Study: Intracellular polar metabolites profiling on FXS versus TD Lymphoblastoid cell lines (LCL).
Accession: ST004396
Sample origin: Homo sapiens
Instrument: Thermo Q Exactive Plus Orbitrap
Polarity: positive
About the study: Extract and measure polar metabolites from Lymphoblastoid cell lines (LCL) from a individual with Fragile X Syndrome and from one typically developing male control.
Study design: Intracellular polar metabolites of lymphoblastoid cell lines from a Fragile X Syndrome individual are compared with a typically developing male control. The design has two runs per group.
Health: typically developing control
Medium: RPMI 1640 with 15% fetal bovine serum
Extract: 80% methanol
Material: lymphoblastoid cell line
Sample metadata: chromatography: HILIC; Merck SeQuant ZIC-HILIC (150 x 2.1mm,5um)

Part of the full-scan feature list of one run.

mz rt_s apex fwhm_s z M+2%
223.154 333 2.7e5 16 - -
215.154 333 2.4e5 7 - -
190.107 333 2.3e5 122 - -
261.110 333 1.8e5 7 - -
305.136 333 1.8e5 9 - -
85.029 333 1.7e5 16 - -
268.212 333 1.5e5 9 - -
209.138 333 1.3e5 16 - -
193.134 333 1.2e5 257 - -
197.165 333 1.0e5 6 - -
134.081 333 9.5e4 24 - -
80.050 333 8.6e4 21 - -
332.096 333 8.3e4 16 - -
324.140 333 8.1e4 10 - -
152.071 333 8.0e4 59 - -
205.121 333 6.8e4 10 - -
283.070 333 5.8e4 14 - -
122.097 333 4.7e4 9 - -
140.107 333 3.8e4 48 - -
173.129 335 2.8e5 16 - -
307.044 335 2.5e5 16 - -
172.116 335 2.1e5 127 - -
84.081 335 1.7e5 17 - -
215.040 335 1.4e5 19 - -
385.101 335 1.3e5 16 - -
204.115 335 1.2e5 13 - -
277.062 335 1.1e5 10 - -
125.071 335 1.0e5 260 - -
261.121 335 9.3e4 14 - -
412.156 335 9.2e4 9 - -
370.233 335 7.0e4 9 - -
372.319 335 7.0e4 89 - -
87.094 335 6.0e4 10 - -
201.123 335 4.9e4 49 - -
154.086 335 4.1e4 89 - -
188.176 335 3.8e4 19 - -
176.066 335 3.6e4 17 - -
185.128 335 3.0e4 14 - -
118.073 336 3.5e5 7 - -
118.081 336 3.3e5 19 - -
